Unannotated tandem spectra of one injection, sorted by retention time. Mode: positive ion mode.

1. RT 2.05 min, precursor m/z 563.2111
195.0872   14%, 196.0882   2%, 290.0946   2%, 293.0993   100%, 294.1026   12%, 295.1036   3%, 325.0373   5%, 326.0347   2%, 327.0708   4%, 369.0839   4%

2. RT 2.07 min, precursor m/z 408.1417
138.0654   8%, 144.0365   12%, 153.0417   11%, 166.0447   21%, 175.0490   14%, 194.0802   9%, 195.0871   14%, 204.0617   24%, 210.0758   8%, 217.0690   46%, 223.0667   19%, 232.0719   92%, 235.0804   8%, 241.0762   100%, 269.0541   10%, 273.0499   9%, 287.0647   12%, 320.1063   33%

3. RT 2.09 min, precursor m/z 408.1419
144.0368   15%, 153.0425   13%, 166.0443   21%, 175.0502   11%, 194.0794   13%, 195.0581   7%, 195.0872   14%, 204.0612   23%, 210.0758   10%, 217.0691   56%, 223.0668   14%, 232.0718   100%, 235.0805   12%, 241.0763   97%, 269.0556   11%, 273.0497   8%, 287.0652   13%, 320.1065   29%

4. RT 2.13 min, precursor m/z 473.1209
84.9598   47%, 102.9709   5%, 120.9772   4%, 138.0653   4%, 163.0393   7%, 195.0858   14%, 196.0881   4%, 269.0527   7%, 273.0263   4%, 279.0395   24%, 287.0625   4%, 297.0500   84%, 298.0539   13%, 315.0601   100%, 316.0609   23%, 317.0613   5%, 411.0581   4%

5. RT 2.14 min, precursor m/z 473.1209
84.9604   33%, 102.9699   6%, 163.0369   9%, 195.0881   13%, 269.0565   6%, 279.0388   17%, 287.0667   4%, 297.0503   100%, 298.0540   6%, 315.0610   88%, 316.0648   11%

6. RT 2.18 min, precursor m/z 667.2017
84.9602   10%, 102.9694   4%, 195.0860   5%, 279.0392   19%, 280.0434   4%, 297.0508   75%, 298.0541   11%, 315.0609   100%, 316.0615   12%, 317.0670   4%, 473.1230   5%, 491.1299   3%

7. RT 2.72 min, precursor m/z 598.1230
123.0456   20%, 139.0382   100%, 179.0332   27%, 217.0469   18%, 245.0454   22%, 247.0638   23%, 257.0437   68%, 275.0536   33%, 287.0545   81%, 299.0585   19%, 311.0519   33%, 347.0420   19%, 375.0418   19%, 409.0905   76%, 431.0760   29%, 446.0794   19%, 449.0838   75%, 483.0670   22%

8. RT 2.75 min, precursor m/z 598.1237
127.0368   32%, 139.0386   62%, 151.0378   26%, 163.0383   27%, 247.0593   44%, 257.0429   83%, 271.0589   27%, 275.0565   33%, 287.0516   49%, 299.0518   30%, 311.0526   34%, 357.0280   20%, 409.0963   62%, 431.0732   27%, 449.0846   100%, 450.0849   23%, 465.0504   42%, 483.0598   47%

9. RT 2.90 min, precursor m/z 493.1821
129.1032   29%, 130.0494   9%, 139.0366   14%, 151.0380   51%, 152.0456   6%, 158.0805   73%, 159.0863   8%, 163.0442   8%, 165.0549   5%, 169.0504   6%, 175.1069   100%, 176.1127   12%, 269.0335   16%, 311.0767   8%, 319.0810   40%, 320.0804   8%

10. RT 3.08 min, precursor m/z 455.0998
123.0434   9%, 139.0388   100%, 140.0407   7%, 147.0429   6%, 163.0388   9%, 165.0150   5%, 179.0023   6%, 179.0340   6%, 197.0088   5%, 205.0498   5%, 221.0448   8%, 227.0217   8%, 233.0439   10%, 245.0347   8%, 310.0592   6%, 333.0593   6%, 347.0426   13%, 365.0537   12%

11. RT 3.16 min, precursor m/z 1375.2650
139.0385   100%, 140.0421   7%, 151.0385   22%, 152.0422   2%, 153.0179   7%, 163.0381   1%, 181.0490   2%, 271.0594   1%, 289.0705   38%, 290.0735   6%, 307.0810   9%, 308.0841   1%, 459.0925   40%, 460.0957   10%, 461.0975   2%

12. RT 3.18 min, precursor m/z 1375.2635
139.0385   100%, 140.0418   7%, 151.0385   22%, 152.0425   2%, 153.0180   7%, 163.0378   1%, 181.0489   2%, 271.0611   1%, 289.0707   39%, 290.0735   6%, 307.0807   10%, 308.0842   1%, 459.0926   42%, 460.0961   10%, 461.0995   2%

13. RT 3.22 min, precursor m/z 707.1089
139.0381   100%, 140.0426   10%, 153.0186   12%, 161.0573   10%, 163.0367   13%, 205.0486   16%, 289.0709   72%, 290.0701   14%, 345.0273   29%, 363.0374   32%, 377.0173   13%, 381.0473   11%, 383.0277   9%, 407.0277   13%, 497.0453   13%, 515.0485   22%, 547.0343   10%, 685.0717   20%

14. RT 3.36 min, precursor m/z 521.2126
129.1036   4%, 137.0584   4%, 139.0394   36%, 149.0933   3%, 153.0158   4%, 158.0818   12%, 163.0396   11%, 175.1080   22%, 176.1093   3%, 179.0700   100%, 180.0712   8%, 181.0498   15%, 191.0713   3%, 209.0801   6%, 219.1014   7%, 329.1057   5%, 347.1134   19%, 348.1174   3%

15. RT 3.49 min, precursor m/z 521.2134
129.1017   3%, 139.0387   26%, 140.0411   2%, 151.0402   2%, 158.0811   11%, 159.0848   2%, 163.0386   8%, 167.0684   2%, 175.1077   22%, 179.0700   100%, 180.0730   12%, 181.0493   14%, 191.0695   3%, 209.0806   2%, 209.1539   2%, 329.1030   4%, 347.1131   19%, 348.1171   4%

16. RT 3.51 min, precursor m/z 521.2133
137.0577   22%, 139.0387   32%, 147.0439   8%, 151.0385   5%, 151.0751   7%, 158.0806   12%, 163.0396   11%, 163.0753   8%, 167.0709   5%, 175.1078   22%, 177.0580   4%, 179.0693   100%, 180.0722   14%, 181.0494   17%, 191.0725   4%, 209.0803   6%, 209.1535   4%, 347.1136   22%

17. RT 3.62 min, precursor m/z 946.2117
139.0386   100%, 140.0421   6%, 151.0385   19%, 152.0405   1%, 163.0382   2%, 167.0336   25%, 168.0364   2%, 205.0493   1%, 271.0595   1%, 289.0703   22%, 290.0735   3%, 307.0809   2%, 473.1083   6%, 474.1111   2%

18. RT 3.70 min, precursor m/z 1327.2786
123.0438   100%, 124.0473   8%, 139.0382   15%, 140.0422   1%, 151.0386   19%, 152.0425   2%, 153.0182   10%, 165.0543   2%, 273.0751   33%, 274.0791   5%, 291.0860   19%, 292.0887   3%, 443.0974   39%, 444.1010   10%, 445.1025   2%

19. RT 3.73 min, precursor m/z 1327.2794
123.0436   100%, 124.0469   7%, 139.0403   9%, 151.0391   22%, 153.0177   19%, 273.0755   19%, 274.0797   4%, 287.0579   7%, 289.0717   4%, 291.0867   26%, 303.0552   9%, 443.0988   35%, 444.1004   8%, 449.1166   3%

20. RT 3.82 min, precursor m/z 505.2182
95.0844   5%, 107.0868   6%, 121.0999   12%, 123.0426   13%, 137.0567   5%, 137.1364   5%, 139.0374   13%, 158.0820   17%, 165.0541   13%, 175.1046   14%, 177.1632   60%, 179.0701   100%, 180.0724   15%, 195.1728   11%, 209.0760   6%, 213.1839   9%, 241.0705   6%, 331.1145   10%

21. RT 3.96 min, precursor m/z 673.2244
129.1024   3%, 139.0385   83%, 140.0419   7%, 153.0165   6%, 158.0810   13%, 161.0591   3%, 163.0385   14%, 175.1071   29%, 176.1133   2%, 179.0700   100%, 180.0735   12%, 181.0480   4%, 191.0701   22%, 192.0711   4%, 329.1018   13%, 330.1060   3%, 347.1127   5%, 499.1249   6%

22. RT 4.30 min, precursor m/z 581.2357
139.0407   3%, 151.0376   3%, 159.0417   12%, 163.0398   4%, 195.0891   3%, 207.0933   3%, 382.1429   5%, 383.1461   5%, 384.1504   3%, 579.2206   100%, 581.2332   93%

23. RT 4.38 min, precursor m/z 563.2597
137.0589   5%, 139.0384   19%, 147.0430   10%, 151.0384   32%, 158.0795   8%, 163.0381   7%, 175.0717   4%, 175.1071   30%, 179.0311   4%, 181.0473   14%, 221.1172   100%, 222.1218   17%, 301.0714   8%, 319.0801   59%, 320.0814   10%, 321.0828   4%, 389.1638   16%, 390.1625   5%

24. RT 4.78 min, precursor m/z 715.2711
139.0387   99%, 140.0411   8%, 151.0392   14%, 153.0206   3%, 158.0816   10%, 163.0380   27%, 165.0539   5%, 175.1060   26%, 176.1111   3%, 221.1168   100%, 222.1205   17%, 233.1169   23%, 234.1215   3%, 301.0710   13%, 319.0803   15%, 371.1478   12%, 389.1610   3%, 541.1691   9%

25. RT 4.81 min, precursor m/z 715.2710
129.0983   4%, 139.0388   95%, 140.0411   8%, 151.0382   21%, 153.0172   8%, 158.0824   11%, 163.0390   27%, 164.0413   4%, 175.1076   22%, 181.0487   4%, 195.0854   4%, 221.1173   100%, 222.1219   13%, 233.1159   21%, 301.0676   12%, 319.0802   14%, 371.1529   8%, 541.1745   6%

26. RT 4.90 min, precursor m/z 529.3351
163.0382   4%, 175.1093   3%, 203.0529   16%, 204.0557   3%, 205.0542   3%, 273.1853   4%, 347.2196   4%, 349.2678   12%, 527.3143   11%, 529.3347   100%

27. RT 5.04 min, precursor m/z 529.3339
331.0808   12%, 332.0840   4%, 526.2996   3%, 527.2424   3%, 527.3210   8%, 529.3333   100%

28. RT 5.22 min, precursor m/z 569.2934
567.2703   6%, 569.2943   100%

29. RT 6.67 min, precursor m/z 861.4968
184.0735   29%, 185.0767   6%, 535.2880   8%, 536.2900   4%, 858.4669   9%, 859.4853   32%, 861.4951   100%

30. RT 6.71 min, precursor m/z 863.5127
184.0731   8%, 535.2870   10%, 536.2946   3%, 567.2754   3%, 569.2981   6%, 570.2942   2%, 859.4951   5%, 860.4908   10%, 861.4950   83%, 863.5131   100%

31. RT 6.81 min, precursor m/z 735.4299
184.0727   10%, 441.2077   4%, 535.2850   7%, 599.5092   3%, 735.4313   100%

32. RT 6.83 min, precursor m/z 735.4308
184.0723   7%, 441.2122   12%, 535.2908   8%, 599.5007   3%, 733.3999   3%, 733.4450   4%, 735.4304   100%

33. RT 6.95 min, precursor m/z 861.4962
184.0703   21%, 535.2897   5%, 551.2809   4%, 857.4659   15%, 858.4680   16%, 859.3739   5%, 859.4800   100%, 861.4984   57%

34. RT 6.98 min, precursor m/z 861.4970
184.0718   31%, 551.2830   10%, 857.4659   15%, 858.4728   24%, 858.5383   6%, 859.4841   84%, 861.4928   100%

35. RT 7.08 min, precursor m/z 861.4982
184.0741   23%, 289.1786   4%, 535.2859   8%, 636.4178   4%, 857.4818   5%, 858.4649   13%, 859.4750   27%, 861.4956   100%

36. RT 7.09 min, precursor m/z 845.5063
184.0727   100%, 313.2732   6%, 585.4540   5%, 828.5455   7%, 843.4194   5%, 843.4855   27%, 843.5596   6%, 845.5044   46%

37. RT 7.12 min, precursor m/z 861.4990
184.0726   26%, 551.2890   5%, 567.2827   4%, 857.4656   4%, 858.4686   12%, 859.4785   23%, 861.4968   100%

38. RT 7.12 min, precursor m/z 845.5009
184.0732   71%, 185.0772   8%, 331.1988   6%, 843.4866   100%, 845.4938   22%

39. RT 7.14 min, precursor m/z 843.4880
184.0727   100%, 313.2736   7%, 335.2572   7%, 840.4338   5%, 841.4737   8%, 843.4917   88%

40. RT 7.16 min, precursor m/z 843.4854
184.0728   74%, 275.1976   3%, 313.2730   5%, 335.2525   6%, 535.2906   4%, 549.2722   5%, 840.4845   4%, 841.4658   3%, 843.4886   100%

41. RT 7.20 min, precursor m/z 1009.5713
121.9412   7%, 184.0726   8%, 681.3417   9%, 1005.5294   12%, 1006.4880   5%, 1006.5508   18%, 1007.5533   86%, 1009.5733   100%

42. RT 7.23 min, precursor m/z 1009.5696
681.3466   7%, 1005.5347   13%, 1005.5992   6%, 1006.5525   11%, 1007.5538   83%, 1009.5695   100%

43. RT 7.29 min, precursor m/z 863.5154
184.0712   22%, 313.2727   14%, 518.3821   7%, 519.2919   7%, 603.4658   11%, 604.4615   5%, 859.4833   14%, 860.4852   31%, 861.4957   68%, 863.5104   100%

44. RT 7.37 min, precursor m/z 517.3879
331.2179   5%, 514.3543   9%, 515.3687   72%, 517.3892   100%

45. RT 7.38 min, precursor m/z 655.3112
184.0758   5%, 595.2923   19%, 596.2936   6%, 653.4461   5%, 655.3132   100%

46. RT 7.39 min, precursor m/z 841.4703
184.0727   40%, 267.1577   4%, 291.1968   4%, 313.2721   5%, 329.1674   4%, 335.2545   11%, 336.2618   4%, 351.2495   4%, 535.2927   7%, 547.2570   4%, 839.5110   4%, 841.4737   100%

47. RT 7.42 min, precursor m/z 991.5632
335.2616   5%, 989.5385   4%, 991.5594   100%

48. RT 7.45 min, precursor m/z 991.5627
184.0707   7%, 313.2668   5%, 337.2755   5%, 988.5864   5%, 989.5394   10%, 991.5624   100%

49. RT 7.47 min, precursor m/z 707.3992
184.0782   8%, 429.1713   7%, 519.2933   10%, 520.2919   5%, 644.0092   5%, 705.3921   5%, 707.3983   100%

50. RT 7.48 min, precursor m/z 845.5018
184.0725   31%, 185.0799   3%, 275.1973   4%, 291.1975   3%, 313.2745   12%, 314.2769   3%, 365.2293   5%, 535.2835   7%, 551.2753   6%, 585.4600   3%, 603.4639   3%, 842.4752   6%, 843.4845   19%, 845.5054   100%

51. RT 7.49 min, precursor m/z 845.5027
97.0650   2%, 184.0729   33%, 249.1805   3%, 273.1822   7%, 289.1765   3%, 313.2756   21%, 333.2021   3%, 365.2288   9%, 366.2445   3%, 535.2901   8%, 551.2825   4%, 585.4569   4%, 587.4653   3%, 591.2354   4%, 603.4667   4%, 659.3479   3%, 843.4883   19%, 845.5026   100%

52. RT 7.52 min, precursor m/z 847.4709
184.0736   8%, 273.1845   2%, 291.1959   2%, 313.2733   7%, 333.2099   2%, 365.2307   4%, 535.2881   6%, 536.2954   3%, 551.2834   5%, 591.2251   6%, 603.4601   2%, 659.3548   3%, 683.4491   2%, 685.4109   3%, 843.4951   2%, 844.4876   4%, 845.5031   100%, 847.4687   90%

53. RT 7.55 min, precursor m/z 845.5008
147.1171   1%, 184.0729   8%, 185.0770   1%, 273.1860   1%, 313.2742   3%, 333.2012   1%, 335.2579   1%, 365.2344   4%, 367.2408   1%, 519.2906   2%, 535.2896   6%, 551.2782   4%, 552.2812   2%, 587.4692   1%, 591.2234   2%, 603.4609   1%, 843.4856   7%, 845.5039   100%

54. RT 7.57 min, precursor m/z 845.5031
184.0743   7%, 207.1399   1%, 273.1844   2%, 274.1884   1%, 275.1978   2%, 291.1938   2%, 313.2731   7%, 333.2048   1%, 365.2312   4%, 519.2928   2%, 535.2886   5%, 536.2903   2%, 551.2870   5%, 552.2900   2%, 603.4634   2%, 604.4561   1%, 843.4883   8%, 845.5027   100%

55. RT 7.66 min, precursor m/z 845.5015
147.1174   5%, 184.0724   29%, 227.1276   6%, 273.1849   10%, 275.2048   5%, 291.1925   7%, 313.2735   19%, 335.2579   5%, 551.2806   6%, 603.4635   6%, 842.4987   4%, 843.4871   100%, 845.5002   74%

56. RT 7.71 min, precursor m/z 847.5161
184.0728   14%, 273.1838   7%, 275.2021   5%, 291.1929   4%, 313.2735   15%, 314.2788   5%, 335.2539   3%, 351.2155   3%, 365.2337   4%, 367.2510   4%, 519.2932   11%, 520.2873   3%, 603.4636   4%, 605.4837   4%, 843.4881   8%, 844.4875   20%, 845.5032   71%, 847.5151   100%

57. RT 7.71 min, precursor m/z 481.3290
463.3220   3%, 479.3232   3%, 481.3279   100%

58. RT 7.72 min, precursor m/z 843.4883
184.0723   24%, 273.1862   8%, 275.1936   5%, 313.2726   18%, 335.2621   7%, 349.2390   5%, 351.2157   5%, 365.2334   8%, 367.2430   5%, 519.2938   25%, 520.2986   7%, 535.2924   5%, 567.2789   7%, 569.2939   6%, 603.4620   5%, 619.4088   5%, 841.4686   12%, 843.4875   100%

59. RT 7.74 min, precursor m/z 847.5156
184.0738   7%, 239.2355   3%, 273.1855   5%, 275.1994   8%, 291.1946   3%, 313.2744   15%, 314.2751   4%, 349.2378   3%, 365.2311   4%, 367.2490   3%, 519.2894   9%, 569.2891   3%, 603.4563   3%, 605.4828   3%, 843.4838   6%, 844.4847   13%, 845.5007   60%, 847.5171   100%

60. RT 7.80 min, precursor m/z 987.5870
831.5026   3%, 983.5576   13%, 984.5680   13%, 985.5698   70%, 987.5849   100%

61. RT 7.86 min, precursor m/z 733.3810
184.0725   17%, 269.1354   13%, 335.2554   5%, 507.3677   100%, 508.3677   29%, 509.3672   5%, 579.2858   5%, 733.3801   18%

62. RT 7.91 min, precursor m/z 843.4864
184.0724   16%, 191.0036   4%, 273.1827   6%, 313.2751   11%, 519.2912   9%, 783.3975   8%, 784.3796   5%, 841.4717   14%, 843.4882   100%

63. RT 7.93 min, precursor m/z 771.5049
147.1164   4%, 184.0773   9%, 195.0021   6%, 309.2201   4%, 349.2460   3%, 501.3537   4%, 517.4002   12%, 518.4191   4%, 535.4107   3%, 591.4446   5%, 595.4648   6%, 609.4503   100%, 610.4548   48%, 611.4611   10%, 612.4682   4%, 769.3730   5%, 769.4899   4%, 771.4991   21%

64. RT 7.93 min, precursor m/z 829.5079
184.0726   36%, 185.0754   2%, 273.1863   2%, 313.2806   4%, 335.2587   2%, 507.4193   2%, 535.2893   11%, 536.2933   5%, 643.4543   3%, 645.4720   4%, 649.4384   2%, 767.4591   2%, 769.3942   2%, 769.4655   4%, 826.5214   4%, 827.5638   2%, 829.5081   100%

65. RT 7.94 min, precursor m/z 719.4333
147.1117   5%, 165.1283   3%, 184.0717   5%, 239.2368   4%, 313.2731   12%, 441.2104   10%, 442.2140   7%, 519.2894   11%, 539.2839   6%, 574.4884   4%, 575.4869   5%, 719.4354   100%

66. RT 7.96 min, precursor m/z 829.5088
184.0735   24%, 185.0759   1%, 275.2055   1%, 313.2776   1%, 535.2849   11%, 536.2896   5%, 537.2978   1%, 643.4434   1%, 645.4667   2%, 719.4319   1%, 826.5156   1%, 827.4492   1%, 827.5300   2%, 829.5079   100%

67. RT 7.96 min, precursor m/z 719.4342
184.0744   5%, 441.2105   10%, 519.2870   11%, 575.4985   6%, 576.4964   3%, 717.4418   3%, 719.4349   100%

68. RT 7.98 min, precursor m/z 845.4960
184.0742   24%, 273.1835   5%, 313.2767   9%, 347.1816   5%, 363.2251   4%, 519.2947   13%, 520.2902   5%, 535.2849   4%, 551.2745   4%, 565.2512   6%, 567.2842   6%, 585.4528   13%, 586.4537   9%, 799.4588   3%, 841.5280   4%, 843.4861   100%, 845.5020   72%

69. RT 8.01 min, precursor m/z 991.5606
184.0690   8%, 513.3365   5%, 529.3571   5%, 987.5916   6%, 988.5789   14%, 989.5964   10%, 991.5623   100%

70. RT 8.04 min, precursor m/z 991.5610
681.3526   3%, 987.5988   4%, 988.5905   4%, 989.5260   3%, 991.5647   100%

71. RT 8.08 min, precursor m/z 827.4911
184.0732   64%, 217.1430   7%, 273.1870   8%, 313.2741   7%, 335.2634   12%, 341.3040   17%, 483.4052   13%, 484.4022   6%, 533.2673   7%, 535.2813   6%, 641.4389   5%, 647.4810   15%, 771.4777   10%, 823.5209   6%, 824.5156   10%, 825.4871   8%, 827.4948   100%

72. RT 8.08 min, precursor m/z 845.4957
109.1020   6%, 121.0641   6%, 184.0734   33%, 239.2377   5%, 273.1810   7%, 313.2802   5%, 347.1876   6%, 519.3005   9%, 565.2582   9%, 585.4666   5%, 586.4553   5%, 843.4877   100%, 845.5006   56%

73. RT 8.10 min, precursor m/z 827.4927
184.0724   74%, 185.0765   6%, 273.1837   6%, 275.1938   8%, 313.2708   6%, 335.2592   11%, 341.3133   8%, 483.4055   7%, 533.2589   6%, 535.2825   6%, 643.4518   6%, 771.4775   7%, 824.5141   9%, 825.5258   7%, 827.4925   100%

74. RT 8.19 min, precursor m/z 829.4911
184.0731   27%, 185.0756   2%, 217.1594   3%, 273.1837   8%, 313.2751   8%, 331.1890   2%, 347.2219   12%, 519.2901   8%, 533.2714   2%, 549.2675   3%, 573.4905   4%, 585.4578   4%, 586.4603   2%, 587.4523   3%, 645.4555   2%, 826.4757   3%, 826.5331   4%, 827.4922   100%

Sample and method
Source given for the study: food metagenome
Instrument: maXis
Preparation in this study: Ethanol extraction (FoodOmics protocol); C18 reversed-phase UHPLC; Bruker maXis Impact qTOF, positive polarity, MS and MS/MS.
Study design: Food and beverage samples (tea, coffee, tomato, meat, milk and yogurt) were profiled by untargeted LC-MS/MS as part of a FoodOmics class project. The design is mainly a survey of food types, with some time-course tomato samples.
This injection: material: Green tea; method: C18 reversed-phase UHPLC, maXis Impact, positive mode; extract: ethanol
Project: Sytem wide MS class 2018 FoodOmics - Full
